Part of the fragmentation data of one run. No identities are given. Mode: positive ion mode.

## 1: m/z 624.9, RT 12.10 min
159.0 20
175.0 13
216.9 24
218.9 12
227.0 100
269.0 11
285.2 11
408.0 16
434.9 13
475.9 11
502.9 15
554.4 13
572.9 12
622.5 12

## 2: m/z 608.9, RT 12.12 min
141.0 7
159.0 9
201.0 100
219.0 8
227.0 29
243.9 9
266.0 26
271.0 12
336.9 16
337.9 7
367.2 8
519.9 9
576.9 7
608.5 11

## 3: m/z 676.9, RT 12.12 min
159.0 17
174.4 13
201.0 100
227.0 33
261.2 13
266.0 21
268.9 14
271.0 26
336.9 28
404.9 17
430.9 17
475.2 15
541.9 13
673.3 14

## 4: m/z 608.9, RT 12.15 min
98.9 13
135.0 14
159.0 21
201.0 100
227.0 45
266.0 19
271.0 26
294.9 16
336.9 77
362.9 13
404.9 44
472.9 38
582.9 15
606.4 14

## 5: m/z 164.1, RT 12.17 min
107.1 10
120.1 17
121.1 8
134.1 9
134.1 38
135.1 100
135.1 9
136.1 10
146.1 10
146.1 9
146.1 8
148.1 27
149.1 32
164.1 18

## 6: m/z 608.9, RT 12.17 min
130.0 15
159.0 9
174.9 7
201.0 100
227.0 25
240.0 8
266.0 8
268.9 8
271.0 13
309.2 8
310.9 9
336.9 18
371.4 7
606.4 7

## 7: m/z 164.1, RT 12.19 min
106.1 8
117.1 10
120.1 24
132.1 14
133.1 11
134.1 86
135.1 100
136.1 9
143.1 9
147.1 11
148.1 22
149.1 9
149.1 42
164.1 17

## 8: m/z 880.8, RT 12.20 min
179.9 19
227.0 60
228.0 19
428.2 20
469.9 21
472.9 24
498.9 28
566.9 21
605.9 26
608.9 100
609.9 23
676.9 22
744.8 19
746.9 22

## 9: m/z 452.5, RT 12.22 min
141.2 12
158.9 10
161.0 10
181.1 11
183.0 11
193.1 9
200.2 11
201.0 11
228.2 9
229.2 9
387.3 14
393.2 10
450.5 12
452.5 100

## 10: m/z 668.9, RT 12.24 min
202.0 15
227.0 100
259.0 14
294.9 15
313.1 15
362.9 53
369.2 16
430.9 58
432.9 14
464.9 17
465.2 19
472.9 14
498.9 24
634.9 17

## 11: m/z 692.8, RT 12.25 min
159.0 24
201.0 22
216.9 57
218.9 16
227.0 100
287.0 17
294.9 16
336.9 21
352.0 20
354.9 27
362.9 18
430.9 19
472.9 16
592.8 16

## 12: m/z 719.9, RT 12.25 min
159.0 52
227.0 100
242.9 33
243.9 27
266.0 21
268.0 19
310.9 21
336.9 23
352.9 18
362.9 21
378.9 33
381.0 26
430.9 24
446.9 30

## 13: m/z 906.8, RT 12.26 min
135.0 16
159.0 24
227.0 81
362.9 68
430.9 100
498.9 47
502.9 13
566.9 18
567.9 11
634.9 19
635.9 10
691.9 9
702.9 19
702.9 8

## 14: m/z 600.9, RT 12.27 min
133.1 17
150.1 18
159.0 42
198.0 16
227.0 100
245.0 18
294.9 21
326.9 18
327.0 16
362.9 61
368.9 16
395.9 17
430.9 23
566.9 24

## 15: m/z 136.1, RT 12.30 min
91.1 10
94.1 16
106.1 24
107.1 9
108.1 5
118.1 5
118.1 5
119.1 9
120.1 49
121.1 100
122.1 18
124.1 5
134.1 20
136.1 52

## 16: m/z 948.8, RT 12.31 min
227.0 100
242.9 20
353.1 20
362.9 61
430.9 30
472.9 43
540.9 26
608.9 21
673.9 22
676.9 53
676.9 38
744.9 19
746.9 19
812.8 21

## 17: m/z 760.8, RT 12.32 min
159.0 53
216.9 29
218.9 26
227.0 100
228.0 20
266.0 30
346.3 20
352.9 30
353.9 19
354.9 23
420.9 23
488.9 35
571.4 18
757.5 18

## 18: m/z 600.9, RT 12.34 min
159.0 16
201.0 15
227.0 100
294.9 15
336.9 13
337.1 13
362.9 18
381.3 13
404.9 14
430.9 13
437.2 14
566.9 14
598.2 13
598.4 15

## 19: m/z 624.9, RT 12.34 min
135.0 14
159.0 29
176.0 16
201.0 34
216.9 56
226.9 100
253.1 17
271.0 13
353.1 13
362.9 14
433.2 13
434.9 21
454.7 14
472.9 14

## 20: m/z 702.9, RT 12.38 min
159.0 12
227.0 100
228.0 8
272.8 3
294.9 13
362.9 39
363.9 9
389.3 3
395.8 4
430.9 12
431.9 5
498.9 5
499.9 3
566.9 4

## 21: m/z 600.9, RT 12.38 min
96.0 20
159.0 18
200.9 20
227.0 77
294.9 35
326.9 17
362.9 100
394.9 19
430.9 44
431.9 23
436.9 21
465.0 18
498.9 19
599.3 32

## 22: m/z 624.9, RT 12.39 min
159.0 60
213.0 17
216.9 25
218.9 26
227.0 100
242.0 18
271.0 28
274.1 24
298.9 18
336.9 35
366.9 25
368.9 19
429.3 17
621.4 22

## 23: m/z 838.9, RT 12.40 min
159.0 7
227.0 65
294.9 20
361.9 8
362.0 7
362.9 85
363.9 8
373.2 8
430.9 100
431.9 9
498.9 23
566.9 21
568.9 7
770.8 12

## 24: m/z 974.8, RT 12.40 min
154.6 12
159.0 12
227.0 39
228.0 15
294.9 12
352.9 11
362.9 45
430.9 100
431.9 18
435.1 12
498.9 57
566.9 60
634.9 55
702.9 16

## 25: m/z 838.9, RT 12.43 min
227.0 64
294.9 26
336.9 8
362.9 100
363.0 6
364.9 8
430.9 96
431.9 12
432.9 6
498.9 21
499.9 9
566.9 28
634.9 10
838.8 7

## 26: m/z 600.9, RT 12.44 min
201.0 27
227.0 100
266.0 17
271.0 15
276.9 17
294.9 27
362.9 60
397.1 15
404.9 15
406.9 16
430.9 39
431.0 17
566.9 16
567.9 18

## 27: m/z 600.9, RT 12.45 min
159.0 17
227.0 100
271.0 13
302.2 11
327.9 11
336.9 14
362.9 19
397.1 10
430.9 26
489.8 10
498.9 21
502.9 9
566.9 12
598.3 9

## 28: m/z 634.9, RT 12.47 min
159.0 13
199.0 2
201.0 2
227.0 100
228.0 4
277.2 2
294.9 6
362.9 10
428.3 2
430.9 5
632.6 3

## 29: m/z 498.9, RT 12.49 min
91.0 11
93.0 4
159.0 100
160.0 7
161.0 5
161.1 5
226.4 4
227.0 67
228.0 5
229.0 6
230.9 4
270.9 6
289.4 4
466.3 5

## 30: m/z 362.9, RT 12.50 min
91.0 56
135.1 13
159.0 100
160.0 15
227.0 36
227.0 14
230.1 21
232.1 13
233.1 11
242.0 12
251.2 11
275.2 12
347.2 13
363.2 11

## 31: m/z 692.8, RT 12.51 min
169.1 22
201.0 22
227.0 100
228.0 20
286.0 21
294.9 23
352.9 23
362.9 44
404.9 28
420.9 43
422.9 28
481.3 21
488.9 22
489.9 21

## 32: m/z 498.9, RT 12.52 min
91.0 10
124.0 6
158.9 7
159.0 100
160.0 9
162.0 6
204.9 5
209.1 5
227.0 88
228.0 14
298.9 10
361.2 6
365.1 7
456.3 6

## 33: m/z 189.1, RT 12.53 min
68.1 13
118.1 17
132.1 16
134.1 100
135.1 18
145.1 17
148.1 14
149.1 81
150.1 14
159.1 15
160.1 21
172.1 18
174.1 30
189.1 17

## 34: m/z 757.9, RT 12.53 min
159.0 31
227.0 100
352.9 43
362.9 38
405.2 25
420.9 39
430.9 67
472.9 28
488.9 29
556.9 42
566.9 31
588.4 25
619.5 31
755.5 31

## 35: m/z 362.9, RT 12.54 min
158.0 7
159.0 100
195.1 11
212.0 10
227.0 22
230.1 15
232.1 9
240.1 10
242.0 11
268.9 8
296.1 7
344.2 15
362.9 8
363.3 11

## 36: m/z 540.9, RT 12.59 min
80.2 10
135.0 20
159.0 25
174.9 10
175.1 13
198.0 14
201.0 100
227.0 22
266.0 18
307.2 11
309.2 10
336.9 19
539.3 11
540.8 10

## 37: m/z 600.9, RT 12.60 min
159.0 43
195.1 12
201.0 22
227.0 100
228.0 15
333.0 13
362.9 26
394.9 22
430.9 40
465.0 12
465.2 13
498.9 19
501.9 13
598.6 13

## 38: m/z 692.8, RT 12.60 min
159.0 33
160.0 21
201.0 29
207.5 22
216.9 43
227.0 100
271.0 20
272.0 20
281.9 21
284.0 30
336.9 24
362.9 29
430.9 25
434.9 20

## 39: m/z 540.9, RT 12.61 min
130.0 24
135.0 28
136.0 15
159.0 31
193.1 13
198.0 15
201.0 100
203.0 16
226.9 36
242.9 14
370.2 14
539.1 13
539.3 13
541.2 14

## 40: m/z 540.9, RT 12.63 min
135.0 40
136.8 10
159.0 23
198.0 13
201.0 100
203.0 9
227.0 17
266.0 16
272.0 16
336.9 12
353.2 11
378.9 9
472.3 12
541.1 11

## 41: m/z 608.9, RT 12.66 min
73.7 12
135.0 12
159.0 27
201.0 100
227.0 53
266.0 11
269.0 10
271.0 11
277.2 10
336.9 36
407.0 11
418.3 12
443.9 11
548.4 11

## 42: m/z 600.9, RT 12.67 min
108.0 10
159.0 22
201.0 32
227.0 100
228.0 11
245.0 10
301.2 10
327.9 9
328.9 12
362.9 26
385.2 10
396.8 11
430.9 18
431.9 10

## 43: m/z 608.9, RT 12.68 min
135.0 12
137.1 12
201.0 100
202.0 13
226.9 39
231.1 10
242.9 15
266.0 16
271.0 18
305.9 10
336.9 35
378.9 9
465.2 9
502.9 9

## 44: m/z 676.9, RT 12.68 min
159.0 19
201.0 26
227.0 100
271.0 38
336.9 52
362.9 29
404.9 45
407.0 18
430.9 19
472.9 33
472.9 21
498.9 19
540.9 23
676.5 19

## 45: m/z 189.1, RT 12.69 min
93.1 17
106.1 17
118.0 19
131.0 20
131.1 17
131.1 16
134.1 100
135.1 26
144.1 22
149.1 32
150.1 17
159.1 15
161.1 16
173.1 27

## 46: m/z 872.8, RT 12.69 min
159.0 25
159.0 15
227.0 100
243.9 14
310.0 14
362.9 37
420.9 13
430.9 25
432.9 14
464.9 14
488.9 12
605.9 14
636.0 13
840.9 15

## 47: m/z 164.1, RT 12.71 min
94.1 15
105.1 13
106.1 12
107.1 13
120.1 12
133.1 13
134.1 78
135.1 100
135.1 13
136.1 11
146.1 11
148.1 26
149.1 46
164.1 32

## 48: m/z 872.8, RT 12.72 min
159.0 31
227.0 100
362.9 31
363.9 18
364.9 14
399.2 16
406.9 15
431.9 14
461.0 13
462.9 21
472.9 19
566.9 18
599.9 19
715.9 14

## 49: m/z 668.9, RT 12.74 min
159.0 36
160.0 21
227.0 100
271.0 21
311.3 22
362.9 33
394.9 23
430.9 91
450.0 21
498.9 24
566.9 34
567.9 22
633.4 23
634.9 26

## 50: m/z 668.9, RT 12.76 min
159.0 26
177.0 13
227.0 100
266.0 16
271.0 13
362.9 38
386.3 18
430.9 44
431.9 20
462.9 17
465.2 23
566.9 13
618.8 18
634.9 25

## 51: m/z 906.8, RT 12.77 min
159.0 21
227.0 27
294.9 14
297.1 6
352.9 7
362.9 76
364.9 10
367.0 7
430.9 100
431.9 8
498.9 25
566.9 29
634.9 10
661.5 6

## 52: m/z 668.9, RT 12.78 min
114.9 15
227.0 100
228.0 16
251.2 14
278.2 14
309.1 15
362.9 19
430.9 73
465.2 25
535.2 14
566.9 25
571.9 17
634.9 21
668.6 17

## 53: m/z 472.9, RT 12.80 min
130.0 19
131.0 11
135.0 10
159.0 17
201.0 100
227.0 15
266.0 20
269.0 10
287.2 11
336.9 24
339.1 11
362.9 11
472.7 10
473.2 10

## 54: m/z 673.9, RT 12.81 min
201.0 65
227.0 100
266.0 34
266.1 20
329.2 22
334.0 30
336.9 64
379.2 18
401.9 19
404.9 31
447.9 20
610.9 19
642.4 23
673.6 18

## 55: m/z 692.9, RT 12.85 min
159.0 19
201.0 48
216.9 43
227.0 100
244.0 16
266.0 19
289.1 16
336.9 26
352.9 59
362.9 37
366.9 16
378.9 15
502.9 15
633.1 15

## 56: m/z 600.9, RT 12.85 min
159.0 37
201.0 23
227.0 100
227.2 14
294.9 17
326.9 13
328.9 16
362.9 29
420.9 13
430.9 35
498.9 20
597.4 18
598.2 15
599.4 15

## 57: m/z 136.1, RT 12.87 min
91.1 6
93.1 5
94.1 4
104.0 9
105.1 5
106.1 20
107.1 8
110.1 5
117.1 7
120.1 44
121.1 100
122.1 8
134.1 23
136.1 23

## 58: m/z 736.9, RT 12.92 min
227.0 100
227.0 18
228.0 15
242.9 17
294.9 19
362.9 54
395.2 16
430.9 37
478.3 16
498.9 20
566.9 22
624.8 15
634.9 19
702.9 17

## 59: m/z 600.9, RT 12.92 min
159.0 37
190.9 13
201.0 13
226.7 13
227.0 100
228.0 18
266.0 13
269.0 13
294.9 27
362.9 51
430.9 30
498.9 15
566.9 15
570.9 12

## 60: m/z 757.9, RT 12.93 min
159.0 17
200.9 30
216.9 27
227.0 100
336.9 32
352.9 42
362.9 38
404.9 30
414.9 19
420.9 19
422.1 19
430.9 39
461.9 19
566.9 17

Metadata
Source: Acropora yongei
Instrument: maXis
Preparation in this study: Coral tissue extracted in 70% methanol, amitriptyline standard added, methanol blanks on 96-well plates; UPLC C18 with maXis Q-TOF, positive ESI, data-dependent MS/MS.
Extract: 70% methanol
Material: coral tissue extract
Method: C18 UPLC, positive ESI, maXis Q-TOF
Study: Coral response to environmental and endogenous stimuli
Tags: coral, bleaching, growth, ontogeny
